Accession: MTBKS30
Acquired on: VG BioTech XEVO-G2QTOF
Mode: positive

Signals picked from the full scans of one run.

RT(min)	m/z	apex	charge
5.94	747.138	7.6e2	-
5.94	158.005	3.2e2	-
5.94	169.085	5.9e2	-
5.94	512.217	5.4e2	-
5.94	909.444	5.2e2	-
5.94	163.040	3.6e2	-
5.94	529.195	6.7e2	1
5.94	643.397	6.2e2	1
5.94	749.126	3.2e2	-
5.95	512.210	6.4e2	-
5.95	612.176	5.4e2	-
5.95	650.204	6.8e2	-
5.95	1119.357	5.0e2	-
5.96	612.164	4.6e2	-
5.96	563.197	5.0e2	-
5.96	612.177	3.4e2	-
5.97	600.295	5.8e2	-
5.97	153.127	3.3e2	-
5.97	169.977	4.3e2	-
5.97	611.170	8.9e2	-
5.97	1137.350	3.6e2	-
5.98	564.206	4.3e2	1
5.98	163.041	3.4e2	-
5.98	112.015	3.5e2	-
5.99	184.985	3.2e2	-
5.99	158.002	5.3e2	-
5.99	293.212	3.8e2	-
6.00	169.976	4.1e2	-
6.00	565.156	7.7e2	-
6.00	563.183	6.1e2	-
6.01	545.237	4.5e2	-
6.01	130.967	3.6e2	-
6.02	1071.402	4.3e2	-
6.02	324.081	3.9e2	-
6.02	546.227	3.7e2	-
6.02	184.986	3.9e2	-
6.03	526.212	4.5e2	-
6.03	570.238	3.2e2	1
6.03	1017.353	4.8e2	-
6.03	1091.330	3.9e2	1
6.03	1070.401	7.4e2	-
6.03	526.204	3.5e2	-
6.04	566.147	7.7e2	-
6.04	1091.355	3.4e2	-
6.04	493.168	3.5e2	-
6.04	302.568	3.2e2	-
6.04	303.567	7.0e2	-
6.04	550.198	3.6e2	-
6.04	1071.388	3.5e2	-
6.05	567.149	4.0e2	-
6.05	609.158	8.1e2	1
6.05	483.201	3.9e2	-
6.05	546.223	3.2e2	-
6.06	1070.418	3.5e2	-
6.06	151.112	4.0e2	-
6.06	158.005	3.6e2	-
6.06	193.123	5.7e2	-
6.06	511.191	7.0e2	-
6.06	566.157	6.5e2	1
6.07	133.101	4.0e2	-
6.07	609.173	6.3e2	-
6.08	492.170	3.8e2	-
6.08	511.199	3.8e2	-
6.08	563.188	5.4e2	-
6.09	169.978	3.4e2	-
6.09	623.201	5.9e2	-
6.09	483.199	3.7e2	-
6.10	111.522	3.4e2	-
6.10	623.187	4.4e2	-
6.10	110.020	3.6e2	-
6.11	609.174	3.6e2	-
6.11	484.237	4.2e2	-
6.11	510.185	3.3e2	-
6.11	130.007	4.0e2	-
6.12	184.987	3.5e2	-
6.12	623.205	3.9e2	-
6.13	184.983	3.2e2	-
6.13	128.951	4.0e2	-
6.14	483.232	9.3e2	-
6.15	186.956	3.7e2	-
6.15	169.981	3.2e2	-
6.17	169.979	3.8e2	-
6.17	184.986	3.6e2	-
6.18	511.189	8.5e2	-
6.18	158.003	6.1e2	-
6.18	511.209	5.8e2	-
6.19	226.182	6.1e2	-
6.19	112.021	5.3e2	-
6.19	493.179	3.3e2	-
6.20	493.187	6.2e2	-
6.20	546.232	5.5e2	1
6.20	567.159	3.6e2	-
6.21	493.197	4.2e2	-
6.21	567.168	3.5e2	1
6.22	512.192	5.8e2	-
6.22	512.203	5.4e2	1
6.23	186.957	3.4e2	-
6.24	158.003	5.9e2	-
6.24	674.247	3.9e2	-
6.26	169.977	4.8e2	-
6.27	158.007	4.1e2	-
6.29	158.002	5.7e2	-
6.29	708.353	6.1e2	-
6.29	169.976	3.9e2	-
6.29	600.301	3.2e2	-
6.31	544.207	5.6e2	-
6.31	423.285	3.9e2	-
6.31	572.249	3.4e2	-
6.32	110.019	3.4e2	-
6.33	566.163	3.7e2	-
6.33	1092.332	3.8e2	-
6.33	1091.343	4.8e2	-
6.33	526.208	3.4e2	-
6.34	219.172	5.3e2	-
6.34	153.127	3.8e2	-
6.34	1070.398	6.3e2	1
6.34	219.176	4.7e2	-
6.34	1070.420	5.1e2	-
6.34	295.231	4.0e2	-
6.35	511.191	7.1e2	-
6.35	1091.322	3.9e2	-
6.35	572.234	3.5e2	-
6.35	303.568	4.2e2	-
6.35	110.020	3.8e2	-
6.35	1070.376	3.6e2	-
6.35	275.205	5.0e2	-
6.36	1070.416	4.7e2	-
6.37	294.214	6.3e2	-
6.37	545.207	3.5e2	-
6.37	367.194	7.7e2	-
6.38	109.101	8.9e2	-
6.38	521.185	4.3e2	-
6.38	257.190	4.2e2	-
6.38	130.967	3.8e2	-
6.38	544.209	7.1e2	-
6.39	173.117	7.0e2	-
6.40	500.263	8.6e2	-
6.40	483.238	4.4e2	-
6.40	467.234	4.3e2	-
6.41	528.295	6.7e2	-
6.41	522.199	4.6e2	1
6.42	153.129	3.4e2	-
6.42	511.197	3.3e2	1
6.42	169.981	3.2e2	-
6.43	500.259	7.9e2	-
6.43	466.221	5.2e2	-
6.43	566.222	3.4e2	1
6.43	528.301	4.7e2	1
6.45	110.020	4.4e2	-
6.45	532.251	3.4e2	1
6.46	521.187	3.3e2	-
6.46	516.232	5.3e2	1
6.46	566.214	3.7e2	-
6.46	535.237	5.8e2	-
6.46	589.222	4.9e2	-
6.46	184.987	3.7e2	-
6.46	589.200	3.4e2	-
6.46	530.196	3.2e2	-
6.47	553.245	7.3e2	-
6.47	709.371	6.1e2	-
6.47	407.296	3.6e2	-
6.47	529.190	9.1e2	-
6.47	407.289	3.9e2	-
6.48	691.366	5.2e2	-
6.48	589.211	8.1e2	-
6.48	553.252	6.9e2	-
6.49	535.232	6.0e2	-
6.49	709.365	4.7e2	-
6.50	153.127	5.0e2	-
6.50	553.242	3.3e2	-
6.55	169.979	3.6e2	-
6.55	111.523	3.2e2	-
6.55	171.145	3.4e2	-
6.55	90.506	3.2e2	-
6.58	158.002	6.0e2	-
6.58	511.183	3.4e2	-
6.59	139.988	3.8e2	-
6.59	325.086	3.5e2	-
6.59	550.168	5.3e2	1
6.59	158.005	3.7e2	-
6.60	513.205	3.5e2	-
6.60	326.087	5.5e2	1
6.61	529.218	8.4e2	-
6.61	565.161	3.5e2	-
6.61	325.587	4.1e2	-
6.61	556.260	5.6e2	-
6.61	1021.411	5.4e2	1
6.61	475.182	6.1e2	-
6.61	496.193	4.1e2	-
6.62	316.108	5.6e2	-
6.62	530.247	4.9e2	-
6.62	595.268	3.4e2	-
6.62	325.592	4.7e2	1
6.62	1038.410	4.2e2	-
6.62	595.276	3.5e2	-
6.62	90.505	3.2e2	-
6.62	431.187	4.4e2	1
6.62	1023.400	3.7e2	-
6.62	431.181	3.6e2	-
6.63	530.228	5.7e2	-
6.63	304.575	4.0e2	-
6.63	565.149	8.0e2	1
6.63	535.231	4.5e2	-
6.63	325.587	3.9e2	-
6.63	565.160	4.3e2	-
6.63	547.152	3.4e2	-
6.64	1037.383	7.7e2	1
6.64	326.091	5.7e2	-
6.64	491.174	4.2e2	-
6.64	450.197	5.2e2	-
6.64	1022.402	3.2e2	-
6.64	334.085	6.5e2	-
6.64	568.214	3.6e2	-
6.65	316.109	4.2e2	-
6.65	1038.391	5.5e2	-
6.65	530.200	4.7e2	-
6.65	510.183	5.4e2	-
6.65	535.248	4.3e2	-
6.66	324.094	4.0e2	-
6.66	325.087	6.5e2	-
6.66	475.188	3.4e2	-
6.66	529.188	9.1e2	-
6.66	184.986	3.7e2	-
6.66	467.246	4.2e2	-
6.66	544.222	4.0e2	-
6.67	509.181	9.2e2	-
6.67	333.091	5.0e2	-
6.68	163.040	3.4e2	-
6.69	333.082	4.0e2	-
6.70	184.989	4.0e2	-
6.71	184.985	4.3e2	-
6.71	110.020	3.3e2	-
6.71	111.521	3.2e2	-
6.71	467.246	3.2e2	1
6.73	90.507	4.3e2	-
6.74	169.979	3.4e2	-
6.75	158.003	5.5e2	-
6.75	528.193	3.7e2	-
6.76	139.987	3.2e2	-
6.79	528.199	4.5e2	-
6.79	527.178	3.9e2	-
6.80	158.001	4.7e2	-
6.82	130.007	3.5e2	-
6.82	110.020	4.6e2	-
6.83	109.101	4.4e2	-
6.83	277.216	7.9e2	-
6.83	520.211	4.9e2	1
6.83	393.247	4.4e2	-
6.83	184.986	4.0e2	-
6.83	510.185	7.9e2	-
6.84	607.170	8.5e2	1
6.84	421.235	5.5e2	1
6.84	173.117	4.2e2	-
6.84	566.211	4.1e2	-
6.84	369.203	5.2e2	-
6.84	421.239	4.9e2	1
6.84	393.241	4.4e2	-
6.85	586.236	8.2e2	1
6.85	184.983	4.0e2	-
6.86	607.157	7.6e2	1
6.86	586.226	6.6e2	1
6.86	614.259	3.2e2	-
6.87	277.218	3.5e2	-
6.87	421.244	3.4e2	-
6.88	90.506	3.4e2	-
6.88	586.239	3.7e2	-
6.89	228.196	3.6e2	-
6.89	565.214	4.0e2	-
6.89	671.337	4.6e2	-
6.89	520.203	3.5e2	-
6.89	158.004	4.0e2	-
6.90	630.279	4.2e2	-
6.90	509.169	4.2e2	-
6.90	519.212	3.9e2	-
6.90	295.224	3.7e2	-
6.90	158.002	5.4e2	-
6.90	533.223	4.6e2	-
6.90	630.265	3.5e2	-
6.91	630.285	3.2e2	-
6.92	533.215	4.6e2	-
6.94	533.224	5.5e2	-
6.94	455.273	3.5e2	-
6.95	90.506	3.4e2	-
6.95	111.521	3.5e2	-
6.95	533.214	3.8e2	-
6.96	158.153	3.4e2	-
6.98	184.987	4.1e2	-
6.99	139.987	4.3e2	1
7.00	111.520	3.6e2	-
7.02	223.062	3.2e2	-
7.02	130.007	3.2e2	-
7.04	324.220	5.4e2	1
7.04	90.502	3.4e2	-
7.05	184.985	5.8e2	-
7.06	324.219	4.6e2	-
7.08	169.978	3.4e2	-
7.10	110.019	4.7e2	-
7.14	169.976	3.2e2	-
7.17	110.021	4.6e2	-
7.17	158.961	8.1e2	-
7.17	139.987	4.1e2	-
7.20	90.506	3.7e2	-
7.21	468.252	4.3e2	-
7.22	523.211	3.3e2	-
7.22	468.244	6.2e2	1
7.23	139.985	3.2e2	-
7.25	523.208	6.0e2	-
7.26	449.234	3.4e2	-
7.26	468.244	6.2e2	-
7.26	111.521	3.5e2	-
7.27	184.982	4.2e2	-
7.27	139.988	3.8e2	-
7.27	184.985	4.8e2	-
7.30	110.020	3.3e2	-
7.32	90.506	4.3e2	-
7.32	516.262	4.4e2	-
7.33	481.224	3.6e2	-
7.34	184.988	3.7e2	-
7.35	230.247	4.7e2	-
7.35	230.251	3.4e2	-
7.36	111.521	3.5e2	-
7.37	139.988	5.0e2	-
7.38	90.507	5.8e2	-
7.38	184.985	4.4e2	-
7.39	111.521	3.6e2	-
7.40	158.004	4.0e2	-
7.41	110.020	3.6e2	-
7.42	465.230	7.7e2	-
7.44	178.061	5.2e2	-
7.44	465.226	7.5e2	-
7.44	158.005	3.8e2	-
7.48	449.229	3.6e2	-
7.48	465.226	3.2e2	-
7.49	158.001	4.0e2	-
7.50	449.228	3.3e2	-
7.51	163.037	4.4e2	-
7.51	111.523	3.4e2	-
7.53	169.979	3.5e2	-
7.53	111.521	4.8e2	-
7.54	149.023	3.8e2	-
7.54	90.505	3.9e2	-
7.55	163.041	3.2e2	-
7.59	158.003	5.5e2	-
7.60	130.007	3.5e2	-
7.62	110.019	3.8e2	-
7.62	184.985	5.4e2	-
7.67	184.982	4.4e2	-
7.68	158.003	4.1e2	-
7.69	507.230	4.3e2	-
7.69	549.171	3.7e2	-
7.69	528.225	7.1e2	-
7.69	494.198	3.8e2	-
7.70	405.235	5.4e2	-
7.70	113.017	3.2e2	-
7.70	305.080	3.2e2	-
7.70	449.230	5.1e2	-
7.70	552.234	4.9e2	1
7.70	308.115	5.2e2	-
7.71	172.167	6.9e2	-
7.71	305.573	4.2e2	1
7.71	405.255	5.0e2	-
7.72	316.100	4.5e2	-
7.72	552.216	8.3e2	-
7.72	494.202	8.2e2	-
7.72	523.200	4.0e2	-
7.72	324.081	3.4e2	-
7.72	405.246	8.5e2	-
7.72	523.215	5.6e2	-
7.72	1060.349	4.2e2	1
7.72	326.581	3.2e2	-
7.72	172.171	6.3e2	-
7.72	345.599	4.9e2	2
7.73	1023.413	5.2e2	-
7.73	308.113	7.1e2	1
7.73	530.314	3.6e2	-
7.73	553.225	3.2e2	-
7.73	172.166	5.5e2	-
7.73	514.205	4.4e2	-
7.73	1059.332	3.9e2	-
7.73	449.226	3.7e2	1
7.74	345.607	4.3e2	-
7.74	324.094	3.5e2	-
7.74	1038.401	3.4e2	-
7.74	523.207	3.9e2	-
7.74	1022.359	8.1e2	-
7.74	455.282	3.3e2	1
7.75	345.599	5.5e2	-
7.75	305.575	5.4e2	-
7.75	304.570	7.9e2	-
7.75	1022.399	5.7e2	-
7.75	529.227	4.1e2	-
7.75	326.586	3.7e2	-
7.75	514.197	3.9e2	-
7.75	1021.359	4.7e2	-
7.75	550.149	3.9e2	-
7.76	451.240	3.4e2	-
7.77	494.195	3.8e2	1
7.77	158.001	3.3e2	-
7.77	316.100	3.7e2	-
7.77	251.200	3.6e2	-
